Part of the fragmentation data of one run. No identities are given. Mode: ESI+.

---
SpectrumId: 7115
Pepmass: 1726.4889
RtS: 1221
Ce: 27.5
mz_array: [167.056, 225.043, 239.095, 263.238, 299.062, 359.028, 549.492, 573.495, 575.506, 576.511, 599.506, 601.520, 602.523, 1197.583]
intensity_array: [17.2, 22.2, 21.7, 16.9, 15.3, 12.0, 27.3, 16.6, 100.0, 10.7, 28.8, 47.9, 11.5, 11.3]

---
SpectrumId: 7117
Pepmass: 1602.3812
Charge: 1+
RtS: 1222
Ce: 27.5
mz_array: [203.180, 274.794, 274.825, 301.514, 328.987, 330.730, 351.897, 571.476, 612.436, 799.689, 825.702, 851.712, 899.945, 1030.747]
intensity_array: [10.1, 15.0, 14.6, 10.7, 12.6, 10.3, 12.1, 14.0, 15.1, 20.2, 24.4, 100.0, 15.4, 17.7]

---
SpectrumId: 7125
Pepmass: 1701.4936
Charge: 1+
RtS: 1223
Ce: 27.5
mz_array: [121.102, 123.117, 263.238, 547.475, 549.489, 550.494, 573.490, 574.494, 575.505, 576.509, 599.506, 600.509, 601.521, 602.525]
intensity_array: [8.3, 8.1, 17.2, 15.6, 28.8, 10.6, 25.6, 10.2, 100.0, 38.0, 50.4, 19.3, 38.9, 16.6]

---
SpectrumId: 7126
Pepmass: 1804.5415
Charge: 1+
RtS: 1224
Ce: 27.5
mz_array: [133.101, 135.117, 263.238, 265.254, 337.274, 339.291, 575.506, 576.509, 599.504, 601.520, 602.527, 603.539, 625.524, 649.520]
intensity_array: [13.8, 13.5, 19.6, 12.5, 13.3, 17.8, 100.0, 25.4, 49.9, 93.0, 29.8, 11.1, 15.5, 29.0]

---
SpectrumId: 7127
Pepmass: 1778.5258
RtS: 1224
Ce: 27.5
mz_array: [123.117, 135.116, 149.133, 263.238, 313.274, 337.274, 575.505, 576.509, 599.505, 600.507, 601.521, 602.525, 625.521, 649.525]
intensity_array: [8.3, 7.9, 5.8, 13.0, 8.1, 11.1, 100.0, 29.9, 33.0, 13.0, 44.4, 8.3, 13.0, 13.1]

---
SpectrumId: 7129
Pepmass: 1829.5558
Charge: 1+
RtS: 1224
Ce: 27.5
mz_array: [133.101, 135.117, 263.238, 265.254, 339.291, 575.506, 599.511, 600.510, 601.521, 602.523, 603.535, 627.537, 649.523, 651.539]
intensity_array: [8.8, 10.9, 10.7, 9.9, 14.6, 14.8, 31.0, 10.2, 100.0, 28.5, 10.3, 10.3, 10.0, 10.3]

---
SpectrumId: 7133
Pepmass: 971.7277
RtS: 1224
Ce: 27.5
mz_array: [81.070, 91.949, 91.954, 95.086, 107.086, 367.177, 599.501, 601.521, 621.488, 623.504, 648.519, 843.744, 903.575, 903.744]
intensity_array: [3.6, 4.9, 4.3, 4.2, 2.9, 3.3, 7.2, 12.5, 8.1, 18.5, 3.1, 3.0, 6.2, 100.0]

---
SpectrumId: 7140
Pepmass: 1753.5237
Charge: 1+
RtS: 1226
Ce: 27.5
mz_array: [121.102, 123.117, 135.117, 149.133, 245.227, 263.238, 265.253, 337.275, 575.505, 576.508, 599.505, 600.509, 601.521, 602.524]
intensity_array: [10.7, 10.9, 9.2, 6.8, 7.8, 20.2, 6.8, 7.0, 80.5, 24.7, 93.7, 28.9, 100.0, 30.4]

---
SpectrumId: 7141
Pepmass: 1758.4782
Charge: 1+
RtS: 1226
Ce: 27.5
mz_array: [575.506, 597.486, 599.505, 600.510, 601.520, 602.523, 621.488, 622.491, 623.502, 624.505, 877.729, 878.732, 903.744, 904.747]
intensity_array: [8.3, 13.3, 11.2, 4.1, 12.1, 4.2, 20.4, 7.3, 19.3, 7.1, 81.6, 45.5, 100.0, 57.1]

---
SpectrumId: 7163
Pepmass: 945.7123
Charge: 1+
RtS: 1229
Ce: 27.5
mz_array: [67.054, 73.960, 81.070, 91.954, 95.086, 458.495, 575.505, 597.488, 599.500, 621.483, 650.266, 877.728]
intensity_array: [3.5, 2.6, 3.9, 10.3, 5.3, 3.7, 9.4, 16.7, 7.5, 10.1, 4.6, 100.0]

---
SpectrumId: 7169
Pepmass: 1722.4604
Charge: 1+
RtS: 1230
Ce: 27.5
mz_array: [239.095, 307.034, 502.083, 601.515, 865.730, 866.736, 867.740, 877.731, 878.737, 879.739, 903.747, 904.747, 930.782, 1085.914]
intensity_array: [39.0, 24.0, 25.4, 30.5, 67.6, 57.3, 34.8, 84.0, 95.0, 43.6, 75.0, 100.0, 34.1, 31.9]

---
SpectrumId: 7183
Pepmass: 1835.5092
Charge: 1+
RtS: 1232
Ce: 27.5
mz_array: [599.508, 603.536, 649.516, 671.499, 903.747, 904.749, 927.745, 928.750, 929.754, 930.771, 953.761, 954.767, 979.770, 980.777]
intensity_array: [11.3, 12.1, 12.2, 23.9, 45.7, 16.3, 63.5, 33.4, 43.5, 15.3, 100.0, 49.1, 24.1, 12.7]

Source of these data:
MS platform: Thermo Q Exactive Orbitrap
Sample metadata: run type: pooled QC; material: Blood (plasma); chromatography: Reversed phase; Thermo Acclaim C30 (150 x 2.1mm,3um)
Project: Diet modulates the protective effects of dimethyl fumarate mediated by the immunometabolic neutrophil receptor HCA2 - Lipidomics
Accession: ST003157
